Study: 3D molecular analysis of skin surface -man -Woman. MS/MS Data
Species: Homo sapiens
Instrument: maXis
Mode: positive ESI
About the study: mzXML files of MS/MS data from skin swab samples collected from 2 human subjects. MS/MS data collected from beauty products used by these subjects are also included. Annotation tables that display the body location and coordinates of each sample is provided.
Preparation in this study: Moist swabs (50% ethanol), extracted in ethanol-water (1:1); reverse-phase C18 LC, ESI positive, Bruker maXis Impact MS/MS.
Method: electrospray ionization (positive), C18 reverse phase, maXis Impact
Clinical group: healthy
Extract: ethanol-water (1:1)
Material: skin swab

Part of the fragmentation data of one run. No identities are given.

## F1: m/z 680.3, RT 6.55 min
(89.7, 206); (109.7, 188); (118.4, 150); (134.9, 127); (135.0, 249); (161.2, 239); (169.0, 183); (177.3, 202); (179.6, 28); (215.2, 291); (229.1, 117); (273.2, 164); (284.9, 178); (287.2, 220); (331.5, 117); (335.2, 220); (337.1, 544); (338.1, 150); (343.0, 117); (348.8, 108); (362.4, 75); (362.9, 108); (365.1, 999); (366.1, 150); (366.2, 131); (535.6, 94); (635.3, 131).

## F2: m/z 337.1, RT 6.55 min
(129.4, 18); (142.8, 88); (182.0, 88); (219.0, 73); (226.8, 167); (233.7, 164); (243.5, 76); (275.4, 149); (295.2, 128); (334.1, 85); (335.2, 118); (336.7, 46); (337.0, 140); (337.1, 999).

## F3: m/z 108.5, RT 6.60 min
(108.1, 999).

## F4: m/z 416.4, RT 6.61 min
(75.0, 345); (131.9, 291); (147.1, 481); (157.2, 418); (171.1, 300); (236.1, 182); (256.3, 136); (297.3, 518); (326.2, 427); (338.7, 127); (354.9, 345); (364.0, 54); (371.2, 390); (375.0, 245); (413.3, 372); (414.3, 400); (414.4, 272); (416.2, 118); (416.4, 999).

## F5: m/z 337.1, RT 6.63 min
(84.9, 65); (156.6, 24); (167.2, 93); (174.5, 85); (207.1, 98); (221.2, 105); (221.3, 91); (236.1, 80); (246.0, 87); (279.3, 107); (289.2, 102); (292.9, 85); (304.7, 87); (333.3, 58); (335.2, 89); (335.4, 102); (336.7, 29); (337.1, 999); (337.2, 56); (337.4, 47).

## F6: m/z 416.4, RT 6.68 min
(144.4, 159); (173.1, 218); (181.5, 143); (204.8, 151); (214.7, 115); (241.1, 163); (267.7, 123); (296.9, 67); (297.3, 385); (297.4, 44); (298.2, 111); (298.3, 143); (299.9, 67); (301.1, 111); (302.1, 182); (336.9, 151); (351.4, 44); (381.8, 115); (384.6, 55); (385.1, 75); (400.4, 115); (411.2, 151); (416.3, 131); (416.3, 115); (416.4, 999).

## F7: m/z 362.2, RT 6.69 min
(117.4, 976); (163.1, 813); (227.0, 953); (253.1, 441); (274.2, 837); (301.1, 883); (327.3, 790); (362.2, 999).

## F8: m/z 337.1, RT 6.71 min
(124.0, 93); (135.0, 125); (135.0, 154); (156.8, 70); (165.0, 90); (167.2, 125); (193.9, 110); (201.8, 17); (238.9, 55); (239.2, 87); (264.2, 84); (278.6, 93); (312.3, 102); (319.2, 102); (334.0, 142); (335.2, 107); (335.2, 107); (337.1, 999); (337.2, 84); (337.2, 84).

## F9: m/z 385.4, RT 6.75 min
(91.3, 82); (125.2, 99); (154.0, 171); (159.3, 154); (205.1, 110); (209.3, 144); (222.1, 137); (231.0, 96); (247.3, 171); (251.1, 150); (253.1, 96); (265.2, 120); (268.2, 185); (269.0, 116); (276.8, 96); (287.4, 137); (299.2, 137); (312.9, 168); (316.9, 123); (317.6, 120); (323.9, 171); (324.3, 999); (325.3, 370); (325.7, 86); (327.3, 89); (327.5, 82); (327.6, 92); (328.6, 127); (338.1, 110); (338.4, 110); (342.1, 144); (358.7, 110); (364.1, 144); (383.7, 92); (385.3, 133); (385.4, 780).

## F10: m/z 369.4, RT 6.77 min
(78.5, 63); (113.5, 82); (132.0, 65); (132.6, 60); (175.1, 97); (196.2, 43); (231.2, 73); (240.9, 97); (243.2, 93); (254.9, 86); (268.3, 47); (284.8, 76); (301.2, 106); (310.7, 84); (324.3, 142); (325.4, 84); (328.9, 76); (336.3, 95); (344.3, 82); (355.1, 121); (366.7, 65); (367.0, 50); (367.1, 86); (367.3, 28); (369.1, 26); (369.2, 88); (369.3, 84); (369.4, 999).

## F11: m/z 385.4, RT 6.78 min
(146.1, 214); (180.6, 321); (221.2, 244); (295.4, 315); (297.3, 220); (314.2, 238); (321.0, 238); (324.3, 999); (325.3, 196); (326.3, 262); (327.2, 36); (327.9, 202); (350.2, 238); (370.1, 238); (383.2, 184); (385.3, 256); (385.4, 363); (385.7, 119).

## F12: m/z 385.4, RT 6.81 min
(132.0, 150); (166.2, 283); (270.6, 358); (296.2, 254); (296.8, 46); (299.3, 254); (314.2, 214); (324.3, 814); (324.5, 167); (325.3, 260); (338.0, 237); (383.4, 277); (385.2, 110); (385.3, 479); (385.3, 162); (385.4, 999); (385.7, 196).

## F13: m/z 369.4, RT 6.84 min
(78.9, 66); (115.9, 148); (117.5, 111); (137.5, 122); (141.7, 101); (147.1, 85); (186.1, 74); (226.5, 111); (250.4, 114); (258.1, 114); (259.6, 109); (267.0, 98); (281.2, 106); (284.0, 109); (286.1, 106); (303.2, 82); (324.3, 193); (327.2, 74); (367.0, 56); (367.1, 98); (369.1, 24); (369.1, 40); (369.2, 29); (369.3, 98); (369.4, 999); (369.5, 26); (369.7, 34); (369.8, 106).

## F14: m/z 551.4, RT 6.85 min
(90.9, 250); (156.1, 280); (171.1, 340); (199.1, 166); (242.9, 295); (245.9, 106); (285.2, 204); (337.1, 303); (377.4, 45); (441.3, 227); (479.2, 204); (549.5, 280); (551.4, 999).

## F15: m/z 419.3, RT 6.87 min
(114.0, 201); (116.8, 50); (132.1, 227); (197.1, 302); (268.3, 386); (269.2, 487); (292.4, 520); (301.0, 260); (312.2, 252); (337.1, 277); (417.4, 260); (417.4, 311); (419.3, 999); (419.4, 369).

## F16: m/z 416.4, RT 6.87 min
(86.4, 129); (102.5, 31); (132.1, 280); (158.6, 135); (187.1, 176); (243.5, 155); (246.1, 166); (271.2, 228); (274.3, 207); (293.2, 140); (298.3, 155); (311.3, 212); (312.3, 129); (329.3, 119); (346.0, 202); (416.4, 999).

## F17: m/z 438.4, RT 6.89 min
(98.0, 104); (99.0, 137); (127.1, 107); (135.0, 144); (175.8, 20); (186.0, 124); (193.3, 77); (194.0, 53); (205.9, 104); (227.1, 110); (228.6, 94); (241.3, 117); (282.1, 124); (291.3, 117); (292.9, 114); (302.9, 100); (304.9, 70); (308.5, 124); (315.2, 120); (325.2, 110); (326.2, 104); (329.2, 63); (330.9, 144); (358.4, 130); (362.2, 100); (370.8, 94); (379.2, 130); (380.7, 43); (399.1, 90); (399.2, 110); (403.4, 110); (413.0, 124); (415.2, 74); (438.2, 50); (438.2, 74); (438.4, 999).

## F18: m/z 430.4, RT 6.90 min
(146.1, 66); (146.2, 72); (159.0, 50); (159.8, 66); (166.9, 109); (169.2, 72); (226.9, 200); (231.0, 103); (231.4, 47); (241.8, 97); (243.6, 119); (295.0, 153); (304.6, 109); (311.3, 500); (312.1, 44); (312.3, 125); (312.8, 25); (313.3, 147); (316.0, 47); (317.2, 115); (328.6, 169); (362.9, 103); (363.9, 122); (388.2, 103); (414.4, 134); (427.4, 75); (427.8, 56); (428.4, 122); (430.4, 999); (430.4, 144).

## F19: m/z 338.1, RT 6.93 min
(86.7, 333); (141.2, 154); (204.0, 244); (220.0, 284); (242.7, 406); (250.5, 382); (267.4, 430); (282.1, 268); (289.2, 398); (302.2, 390); (305.2, 349); (307.8, 187); (309.2, 447); (333.1, 130); (336.0, 333); (336.1, 122); (337.9, 244); (338.1, 999); (338.3, 227).

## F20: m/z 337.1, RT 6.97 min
(95.9, 126); (127.6, 142); (187.0, 129); (201.0, 129); (201.8, 110); (223.2, 120); (227.3, 88); (241.6, 123); (253.1, 131); (257.9, 118); (276.2, 88); (291.3, 79); (296.7, 66); (312.4, 175); (318.2, 118); (335.2, 131); (335.2, 142); (337.0, 79); (337.1, 999); (337.2, 183); (337.3, 49).

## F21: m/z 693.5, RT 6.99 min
(129.0, 234); (175.6, 265); (201.0, 421); (226.9, 359); (239.1, 304); (282.9, 250); (287.0, 265); (288.9, 304); (300.9, 258); (329.2, 211); (365.1, 211); (365.1, 375); (489.9, 156); (635.3, 219); (635.8, 273); (677.7, 226); (689.4, 250); (690.6, 359); (690.8, 273); (693.5, 999); (693.6, 320).

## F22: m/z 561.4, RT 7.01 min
(133.6, 39); (146.9, 102); (228.0, 73); (235.1, 29); (270.8, 89); (273.0, 99); (288.9, 107); (317.8, 131); (338.1, 118); (346.2, 89); (370.4, 115); (378.8, 160); (433.2, 118); (446.1, 55); (497.9, 47); (508.3, 71); (525.1, 149); (545.9, 86); (557.2, 71); (561.4, 999); (561.5, 180); (561.5, 84).

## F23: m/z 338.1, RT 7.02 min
(130.6, 197); (204.9, 283); (206.7, 276); (225.1, 92); (229.1, 210); (237.2, 302); (271.6, 112); (274.9, 171); (277.3, 289); (285.2, 263); (305.7, 270); (318.2, 256); (336.5, 151); (338.1, 999); (338.3, 138); (338.3, 441).

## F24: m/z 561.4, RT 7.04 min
(83.4, 128); (87.3, 142); (91.0, 179); (111.6, 87); (133.0, 147); (139.1, 165); (152.1, 87); (227.0, 128); (276.9, 73); (277.2, 160); (279.2, 156); (288.9, 124); (311.8, 137); (433.2, 110); (443.2, 170); (470.1, 128); (475.3, 147); (490.2, 165); (509.0, 142); (534.3, 124); (561.3, 147); (561.4, 999).

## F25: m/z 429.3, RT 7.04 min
(74.9, 129); (109.1, 98); (113.9, 110); (141.4, 87); (157.1, 101); (161.9, 94); (163.5, 96); (172.1, 96); (210.3, 89); (212.6, 68); (215.2, 113); (227.0, 63); (281.6, 61); (283.3, 103); (294.1, 87); (294.9, 101); (311.3, 394); (312.3, 94); (314.9, 87); (315.2, 108); (330.2, 94); (340.7, 70); (362.9, 103); (373.1, 82); (373.6, 73); (393.3, 98); (394.3, 70); (396.9, 54); (409.2, 80); (423.1, 106); (427.1, 84); (429.2, 96); (429.3, 87); (429.3, 999); (429.5, 66); (429.6, 59).

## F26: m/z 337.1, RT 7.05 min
(114.5, 83); (157.6, 77); (158.8, 83); (193.1, 99); (202.5, 89); (226.4, 55); (244.7, 69); (254.0, 61); (258.0, 107); (271.2, 89); (277.3, 75); (280.2, 45); (286.0, 67); (289.2, 81); (291.3, 71); (296.2, 83); (298.9, 47); (301.1, 77); (311.5, 79); (312.1, 41); (320.3, 65); (333.8, 71); (335.2, 118); (337.1, 999); (337.2, 65).

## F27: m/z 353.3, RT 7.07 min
(93.6, 291); (161.9, 300); (218.9, 354); (231.5, 272); (239.0, 436); (241.9, 291); (286.2, 118); (288.2, 82); (289.2, 145); (305.9, 336); (314.3, 345); (323.7, 381); (331.3, 490); (331.6, 254); (335.3, 500); (349.3, 400); (351.2, 999); (353.1, 327); (353.3, 490).

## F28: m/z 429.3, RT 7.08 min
(82.3, 63); (90.9, 97); (97.1, 60); (129.9, 86); (159.0, 222); (188.3, 130); (202.1, 156); (223.3, 68); (225.0, 94); (226.9, 112); (227.4, 99); (234.6, 143); (244.3, 68); (279.6, 78); (297.2, 57); (297.9, 81); (307.3, 130); (307.3, 65); (308.6, 55); (311.3, 284); (312.3, 86); (312.5, 94); (342.0, 81); (348.8, 83); (359.2, 107); (363.9, 104); (386.9, 170); (391.4, 97); (397.3, 99); (409.3, 123); (415.7, 112); (422.9, 128); (426.2, 91); (429.3, 123); (429.3, 999); (429.4, 125).

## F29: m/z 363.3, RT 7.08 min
(89.1, 617); (114.6, 296); (133.1, 617); (135.0, 395); (196.1, 382); (203.1, 691); (223.5, 382); (226.4, 382); (228.0, 395); (247.1, 518); (249.7, 271); (291.3, 222); (293.9, 444); (297.2, 999); (317.2, 148); (363.3, 419).

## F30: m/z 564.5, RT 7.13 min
(102.1, 276); (117.1, 358); (127.0, 320); (127.9, 149); (128.0, 171); (137.1, 403); (156.4, 365); (177.0, 45); (209.1, 388); (218.4, 261); (221.1, 268); (226.9, 231); (232.0, 298); (234.2, 231); (246.2, 171); (263.1, 276); (264.3, 283); (270.3, 268); (271.3, 313); (283.6, 82); (288.3, 336); (288.9, 261); (312.9, 291); (325.2, 328); (331.2, 224); (337.0, 209); (337.1, 313); (353.1, 298); (362.9, 157); (365.1, 358); (495.3, 157); (499.9, 209); (531.8, 142); (559.1, 171); (561.3, 201); (564.5, 999).

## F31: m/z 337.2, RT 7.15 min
(132.6, 87); (173.5, 117); (184.7, 150); (186.9, 97); (202.1, 110); (221.2, 105); (242.9, 92); (252.9, 127); (256.9, 70); (290.5, 92); (291.1, 95); (321.3, 120); (335.1, 22); (336.8, 90); (337.1, 999); (337.3, 92); (337.4, 20).

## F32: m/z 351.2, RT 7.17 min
(172.9, 53); (226.2, 33); (256.2, 117); (266.0, 92); (284.9, 86); (285.2, 84); (290.0, 94); (295.2, 94); (295.3, 69); (304.1, 109); (306.7, 92); (307.2, 97); (309.2, 89); (309.3, 64); (313.3, 112); (329.3, 122); (329.9, 94); (331.3, 259); (343.3, 107); (347.9, 53); (349.1, 94); (349.2, 99); (349.3, 130); (351.1, 107); (351.2, 999); (351.5, 61); (351.6, 38).

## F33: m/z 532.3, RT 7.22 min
(216.9, 269); (234.1, 277); (243.9, 77); (259.1, 223); (311.3, 369); (312.3, 154); (315.6, 330); (319.3, 77); (320.4, 54); (339.4, 100); (351.2, 230); (386.2, 154); (422.8, 92); (488.9, 230); (491.9, 261); (520.8, 238); (528.3, 207); (532.3, 999); (532.4, 300).

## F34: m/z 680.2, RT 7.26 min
(75.5, 191); (171.8, 235); (192.1, 338); (206.9, 213); (262.9, 279); (280.2, 316); (280.9, 367); (285.2, 235); (297.0, 206); (299.2, 235); (337.1, 536); (338.1, 162); (363.3, 184); (363.9, 184); (365.1, 999); (366.1, 301); (366.2, 257); (368.3, 184); (386.1, 397); (419.1, 235); (435.1, 191); (478.1, 242); (496.1, 301); (519.3, 103); (524.8, 411); (561.0, 242); (613.3, 279); (614.2, 242); (624.4, 213); (626.3, 330); (629.8, 353); (638.1, 154); (677.4, 191); (677.4, 213); (677.7, 169); (678.4, 213).

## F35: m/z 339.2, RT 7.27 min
(111.1, 242); (152.2, 246); (155.3, 188); (162.3, 215); (206.8, 206); (253.4, 27); (292.9, 157); (297.2, 175); (305.3, 175); (311.9, 125); (315.2, 112); (321.3, 229); (322.3, 166); (337.1, 999); (339.1, 134); (339.2, 229); (339.3, 72).

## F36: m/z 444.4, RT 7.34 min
(128.9, 175); (227.0, 203); (235.1, 153); (253.2, 203); (259.0, 239); (260.0, 130); (309.2, 171); (311.3, 356); (312.3, 266); (378.9, 144); (384.4, 175); (410.2, 153); (435.4, 144); (444.3, 166); (444.4, 999).

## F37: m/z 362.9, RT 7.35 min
(76.0, 500); (77.9, 916); (137.3, 583); (156.9, 749); (164.9, 728); (184.9, 603); (189.5, 208); (206.2, 458); (227.0, 791); (232.1, 708); (243.1, 999); (251.0, 728); (255.8, 874); (263.6, 812); (296.0, 666); (325.1, 375); (360.9, 479); (361.2, 728); (363.3, 728).

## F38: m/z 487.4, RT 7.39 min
(135.0, 263); (203.6, 290); (208.6, 189); (215.2, 155); (226.9, 243); (288.9, 283); (349.3, 290); (377.2, 466); (423.1, 230); (431.6, 196); (444.8, 162); (471.6, 236); (487.3, 344); (487.4, 999).

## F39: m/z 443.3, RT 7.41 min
(86.1, 40); (192.9, 51); (220.9, 52); (223.5, 80); (235.0, 69); (244.4, 91); (255.9, 69); (264.9, 75); (288.9, 60); (291.3, 32); (307.9, 28); (309.6, 49); (311.3, 55); (313.3, 72); (328.2, 52); (349.9, 61); (352.8, 51); (355.9, 49); (361.8, 38); (364.2, 71); (373.3, 69); (378.9, 57); (382.3, 52); (385.2, 49); (386.1, 37); (387.1, 41); (388.9, 34); (403.8, 58); (414.3, 81); (421.5, 55); (425.3, 46); (429.1, 55); (441.3, 54); (443.2, 67); (443.3, 46); (443.3, 999).

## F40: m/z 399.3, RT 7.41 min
(106.5, 201); (160.9, 175); (169.1, 120); (184.3, 209); (207.2, 239); (244.0, 115); (248.9, 111); (283.3, 184); (287.2, 149); (311.3, 162); (339.1, 124); (358.4, 132); (360.9, 196); (394.9, 55); (397.4, 107); (399.3, 999).
